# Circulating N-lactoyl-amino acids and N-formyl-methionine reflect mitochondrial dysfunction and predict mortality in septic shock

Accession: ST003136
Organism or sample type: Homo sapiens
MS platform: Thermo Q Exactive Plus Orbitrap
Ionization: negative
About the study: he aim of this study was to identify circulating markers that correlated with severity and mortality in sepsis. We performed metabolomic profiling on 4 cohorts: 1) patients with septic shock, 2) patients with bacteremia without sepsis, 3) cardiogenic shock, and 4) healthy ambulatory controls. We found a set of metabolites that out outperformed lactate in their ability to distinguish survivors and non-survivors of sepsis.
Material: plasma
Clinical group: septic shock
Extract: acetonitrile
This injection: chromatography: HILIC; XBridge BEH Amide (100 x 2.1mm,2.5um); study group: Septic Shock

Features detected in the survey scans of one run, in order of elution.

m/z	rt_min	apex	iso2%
242.013	1.46	1.7e6	-
269.212	1.46	1.5e6	-
261.007	1.46	1.1e6	-
233.012	1.46	9.1e5	-
185.155	1.46	8.5e5	-
73.030	1.46	8.2e5	-
79.957	1.46	8.1e5	-
275.043	1.46	5.9e5	-
239.093	1.46	5.5e5	-
225.070	1.46	5.5e5	-
87.045	1.46	4.3e5	-
225.060	1.46	4.1e5	-
391.213	1.46	3.8e5	-
153.023	1.46	3.3e5	-
200.986	1.46	3.3e5	-
248.973	1.46	3.2e5	-
359.114	1.46	3.1e5	-
239.997	1.46	3.0e5	-
276.034	1.46	2.9e5	-
136.017	1.46	2.7e5	-
232.059	1.46	2.6e5	-
593.479	1.46	2.2e5	-
193.090	1.46	2.0e5	-
208.062	1.46	1.9e5	-
220.887	1.46	1.2e5	-
234.008	1.47	9.4e5	-
267.197	1.47	8.6e5	-
389.197	1.47	8.0e5	-
384.047	1.47	6.5e5	-
109.029	1.47	5.1e5	-
243.992	1.47	3.8e5	-
142.051	1.47	3.1e5	-
359.187	1.47	3.1e5	-
223.501	1.47	2.9e5	-
149.133	1.47	2.8e5	-
892.607	1.47	2.7e5	-
181.123	1.47	2.5e5	-
94.030	1.47	2.3e5	-
126.017	1.47	2.2e5	-
237.124	1.47	2.2e5	-
123.902	1.47	1.9e5	-
368.118	1.47	1.8e5	-
853.616	1.47	1.8e5	-
241.181	1.49	1.6e6	-
864.576	1.49	1.5e6	-
369.115	1.49	8.8e5	-
866.590	1.49	8.4e5	-
331.192	1.49	7.9e5	-
245.093	1.49	6.1e5	-
243.196	1.49	4.4e5	-
295.991	1.49	3.8e5	-
377.197	1.49	3.0e5	-
826.596	1.49	2.2e5	-
291.196	1.49	1.9e5	-
824.580	1.49	1.7e5	-
251.141	1.49	1.5e5	-
265.181	1.49	1.5e5	-
851.595	1.49	1.4e5	-
127.051	1.49	9.5e4	-
193.123	1.51	1.5e6	-
183.139	1.51	1.5e6	-
137.024	1.51	1.2e6	-
868.607	1.51	1.1e6	20
157.087	1.51	1.0e6	-
375.181	1.51	7.1e5	-
404.208	1.51	5.4e5	-
236.105	1.51	4.9e5	-
823.561	1.51	4.7e5	-
838.561	1.51	4.2e5	-
748.528	1.51	3.8e5	-
746.513	1.51	3.7e5	-
263.072	1.51	2.7e5	-
288.055	1.51	2.3e5	-
774.544	1.51	1.9e5	-
449.150	1.51	1.9e5	-
309.171	1.51	1.7e5	-
361.203	1.51	1.6e5	-
196.976	1.51	1.2e5	-
849.576	1.51	1.0e5	-
174.092	1.53	1.5e6	-
239.165	1.53	1.3e6	-
177.982	1.53	1.2e6	-
844.607	1.53	1.0e6	19
108.022	1.53	8.5e5	-
762.508	1.53	7.0e5	-
191.002	1.53	6.7e5	-
152.986	1.53	6.6e5	-
277.120	1.53	5.0e5	-
181.014	1.53	4.9e5	-
191.108	1.53	3.2e5	-
764.522	1.53	2.9e5	-
750.544	1.53	2.5e5	-
825.578	1.53	2.4e5	-
722.514	1.53	2.3e5	-
162.020	1.53	2.0e5	-
342.980	1.53	1.9e5	-
180.067	1.53	1.7e5	-
347.187	1.53	1.7e5	-
215.997	1.53	1.6e5	-
139.007	1.53	1.5e5	-
135.056	1.53	1.2e5	-
790.537	1.53	1.1e5	-
79.957	1.55	1.5e6	-
799.561	1.55	8.6e5	-
225.982	1.55	8.5e5	-
123.009	1.55	7.7e5	-
217.005	1.55	7.4e5	-
165.019	1.55	6.3e5	-
429.301	1.55	4.9e5	-
162.056	1.55	4.8e5	-
766.539	1.55	4.4e5	-
738.508	1.55	3.8e5	-
96.960	1.55	3.7e5	-
814.561	1.55	3.4e5	-
197.049	1.55	3.4e5	-
254.073	1.55	3.1e5	-
90.734	1.55	2.5e5	-
122.024	1.55	2.3e5	-
827.595	1.55	2.2e5	-
147.118	1.55	2.2e5	-
200.038	1.55	1.9e5	-
195.033	1.55	1.9e5	-
171.012	1.55	1.7e5	-
210.026	1.55	1.6e5	-
445.190	1.57	1.2e6	-
382.068	1.57	5.1e5	-
801.577	1.57	4.2e5	-
408.239	1.57	3.1e5	-
180.103	1.57	3.1e5	-
790.564	1.57	2.6e5	-
714.509	1.57	2.4e5	-
173.072	1.57	2.2e5	-
284.223	1.57	2.2e5	-
742.542	1.57	2.1e5	-
225.124	1.57	1.9e5	-
227.165	1.57	1.2e5	-
136.040	1.57	1.2e5	-
201.982	1.57	1.2e5	-
215.165	1.59	1.7e6	-
313.239	1.59	8.4e5	-
315.254	1.59	8.1e5	-
309.029	1.59	7.9e5	-
148.973	1.59	7.8e5	-
155.108	1.59	7.4e5	-
442.190	1.59	4.5e5	-
232.119	1.59	4.3e5	-
156.067	1.59	4.0e5	-
121.102	1.59	2.8e5	-
124.991	1.59	2.4e5	-
387.185	1.59	1.7e5	-
217.989	1.59	1.5e5	-
847.625	1.59	9.4e4	-
441.159	1.61	1.4e6	-
431.211	1.61	1.2e6	-
211.134	1.61	1.2e6	-
108.022	1.61	1.1e6	-
183.037	1.61	1.0e6	-
411.203	1.61	9.5e5	-
199.098	1.61	9.2e5	-
98.025	1.61	9.1e5	-
253.145	1.61	9.1e5	-
443.175	1.61	8.7e5	-
101.025	1.61	8.4e5	-
221.082	1.61	8.2e5	-
759.566	1.61	7.9e5	-
213.077	1.61	7.8e5	-
273.015	1.61	7.3e5	-
255.080	1.61	7.2e5	-
311.223	1.61	6.9e5	-
188.952	1.61	6.8e5	-
155.071	1.61	6.7e5	-
371.219	1.61	6.4e5	-
201.150	1.61	5.4e5	-
173.118	1.61	5.3e5	-
203.997	1.61	5.3e5	-
183.103	1.61	4.9e5	-
885.550	1.61	4.7e5	-
290.034	1.61	4.7e5	-
190.949	1.61	4.5e5	-
673.257	1.61	4.4e5	-
209.118	1.61	3.9e5	-
153.103	1.61	3.7e5	-
303.054	1.61	3.6e5	-
163.040	1.61	3.5e5	-
327.218	1.61	3.2e5	-
304.122	1.61	3.1e5	-
233.067	1.61	2.9e5	-
318.019	1.61	2.9e5	-
218.013	1.61	2.8e5	-
163.076	1.61	2.7e5	-
231.099	1.61	2.7e5	-
280.623	1.61	2.7e5	-
339.066	1.61	2.7e5	-
379.213	1.61	2.4e5	-
263.068	1.61	2.4e5	-
261.016	1.61	2.3e5	-
689.252	1.61	2.1e5	-
154.051	1.61	2.0e5	-
287.222	1.61	1.9e5	-
217.072	1.61	1.9e5	-
199.134	1.61	1.8e5	-
359.081	1.61	1.7e5	-
202.051	1.61	1.7e5	-
139.040	1.61	1.6e5	-
181.087	1.61	1.5e5	-
82.954	1.61	1.5e5	-
455.139	1.61	1.4e5	-
265.075	1.61	1.3e5	-
99.009	1.61	1.3e5	-
197.082	1.61	1.3e5	-
201.113	1.61	1.0e5	-
423.239	1.63	1.6e6	-
249.007	1.63	1.3e6	-
208.976	1.63	8.7e5	-
123.045	1.63	8.5e5	-
761.581	1.63	7.1e5	-
437.218	1.63	5.9e5	-
149.024	1.63	5.4e5	-
204.981	1.63	5.2e5	-
108.045	1.63	4.6e5	-
164.039	1.63	4.5e5	-
262.070	1.63	3.4e5	-
413.182	1.63	2.8e5	-
498.290	1.63	2.3e5	-
255.087	1.63	1.9e5	-
363.218	1.63	1.7e5	-
129.007	1.63	1.6e5	-
439.374	1.63	1.4e5	-
409.224	1.63	1.3e5	-
227.056	1.63	9.8e4	-
129.048	1.63	7.9e4	-
263.129	1.65	4.6e5	-
129.061	1.65	4.5e5	-
129.060	1.65	3.4e5	-
258.008	1.65	2.6e5	-
222.114	1.65	2.6e5	-
406.224	1.65	2.5e5	-
428.229	1.65	1.1e5	-
178.051	1.65	9.5e4	-
582.378	1.67	1.6e6	-
141.092	1.67	1.6e6	-
157.051	1.67	1.5e6	-
177.040	1.67	6.4e5	-
266.086	1.67	5.8e5	-
129.092	1.67	4.1e5	-
565.363	1.67	3.0e5	-
426.214	1.67	2.9e5	-
283.109	1.67	2.8e5	-
336.160	1.67	2.5e5	-
626.346	1.67	2.4e5	-
159.030	1.67	2.4e5	-
111.009	1.67	1.9e5	-
129.062	1.67	1.4e5	-
136.007	1.67	1.4e5	-
133.066	1.67	1.4e5	-
424.198	1.67	1.1e5	-
127.015	1.67	1.0e5	-
139.088	1.67	9.4e4	-
200.093	1.67	9.3e4	-
602.347	1.69	9.9e5	-
563.347	1.69	4.5e5	-
429.130	1.69	1.5e5	-
113.036	1.69	1.4e5	-
568.363	1.69	1.4e5	-
583.338	1.69	1.2e5	-
537.331	1.71	1.4e6	-
524.278	1.71	1.2e6	-
480.310	1.71	8.1e5	-
449.255	1.71	3.5e5	-
561.331	1.71	3.4e5	-
638.093	1.71	3.0e5	-
556.326	1.71	2.0e5	-
526.295	1.71	1.4e5	-
500.279	1.73	1.0e6	-
478.294	1.73	8.6e5	-
255.631	1.73	6.7e5	-
328.162	1.73	5.4e5	-
557.320	1.73	4.4e5	-
552.331	1.73	2.4e5	-
440.193	1.73	2.0e5	-
540.331	1.73	1.5e5	-
156.991	1.75	2.6e5	-
319.049	1.75	9.3e4	-
114.020	1.77	1.7e6	-
247.004	1.77	7.4e5	-
146.966	1.77	5.8e5	-
476.278	1.77	5.8e5	-
378.011	1.77	1.5e5	-
110.976	1.77	1.2e5	-
129.105	1.77	1.1e5	-
110.958	1.77	9.5e4	-
394.056	1.79	4.2e5	-
452.278	1.79	4.0e5	-
191.056	1.79	3.2e5	-
225.008	1.79	1.7e5	-
321.029	1.79	1.4e5	-
164.018	1.79	9.4e4	-
179.057	1.80	1.6e6	-
109.041	1.80	1.1e5	-
255.055	1.80	9.4e4	-
93.997	1.82	3.0e5	-
124.007	1.82	2.9e5	-
202.027	1.82	2.7e5	-
222.114	1.82	1.2e5	-
78.986	1.82	1.2e5	-
153.019	1.82	1.1e5	-
733.551	1.82	8.7e4	-
274.079	1.82	8.1e4	-
282.992	1.84	1.3e6	-
228.034	1.84	8.2e5	-
169.018	1.84	6.4e5	-
117.030	1.84	6.1e5	-
331.061	1.84	5.2e5	18
164.035	1.84	3.6e5	-
133.992	1.84	3.4e5	-
200.056	1.84	2.8e5	-
219.066	1.84	1.9e5	-
212.039	1.84	1.8e5	-
601.250	1.84	1.5e5	-
138.020	1.84	1.4e5	-
199.018	1.84	1.4e5	-
438.138	1.84	1.4e5	-
647.201	1.84	1.4e5	-
216.034	1.84	1.1e5	-
413.182	1.84	9.8e4	-
498.289	1.84	9.8e4	-
446.088	1.84	9.2e4	-
301.104	1.84	9.0e4	-
211.084	1.86	1.6e6	-
279.018	1.86	1.3e6	-
113.097	1.86	8.2e5	-
471.197	1.86	7.8e5	-
400.042	1.86	6.3e5	-
318.065	1.86	6.2e5	-
243.992	1.86	5.2e5	-
243.056	1.86	4.7e5	-
213.044	1.86	4.3e5	-
130.066	1.86	3.8e5	-
220.976	1.86	3.7e5	-
427.270	1.86	3.6e5	-
283.975	1.86	2.9e5	-
134.895	1.86	2.5e5	-
281.977	1.86	2.5e5	-
134.007	1.86	2.1e5	-
133.051	1.86	1.7e5	-
156.024	1.86	1.7e5	-
617.191	1.86	1.6e5	-
438.177	1.86	1.5e5	-
164.986	1.86	1.4e5	-
71.013	1.86	1.3e5	-
140.035	1.86	1.2e5	-
220.987	1.86	1.1e5	-
487.070	1.86	9.9e4	-
608.083	1.86	9.1e4	-
184.044	1.88	5.3e5	-
108.015	1.88	1.7e5	-
349.060	1.88	1.6e5	-
128.035	1.88	1.6e5	-
186.077	1.88	1.5e5	-
208.065	1.88	1.2e5	-
156.012	1.88	8.2e4	-
85.005	1.90	7.7e5	-
188.072	1.90	5.4e5	-
96.960	1.90	5.3e5	-
500.062	1.90	4.9e5	-
211.029	1.90	2.9e5	-
79.957	1.90	2.8e5	-
162.041	1.90	2.0e5	-
685.229	1.90	1.4e5	-
224.987	1.90	1.3e5	-
251.967	1.90	1.0e5	-
583.381	1.90	9.5e4	-
141.019	1.90	9.2e4	-
454.087	1.90	8.1e4	-
227.997	1.92	3.9e5	-
298.075	1.92	3.2e5	-
543.129	1.92	2.0e5	-
389.109	1.92	1.7e5	-
511.176	1.92	1.3e5	-
281.034	1.92	9.1e4	-
175.025	1.94	8.8e5	-
588.214	1.94	1.4e5	-
169.014	1.94	9.6e4	-
146.082	1.94	9.4e4	-
115.076	1.96	1.4e6	-
108.018	1.96	6.6e5	-
293.064	1.96	6.5e5	-
153.473	1.96	4.9e5	-
78.706	1.96	1.8e5	-
276.018	1.96	1.6e5	-
280.022	1.96	1.6e5	-
141.056	1.96	1.5e5	-
568.238	1.96	1.4e5	-
99.020	1.96	1.2e5	-
185.992	1.96	1.2e5	-
652.243	1.96	1.0e5	-
170.977	1.96	9.7e4	-
136.991	1.96	8.8e4	-
551.213	1.98	6.5e5	-
211.162	1.98	6.0e5	-
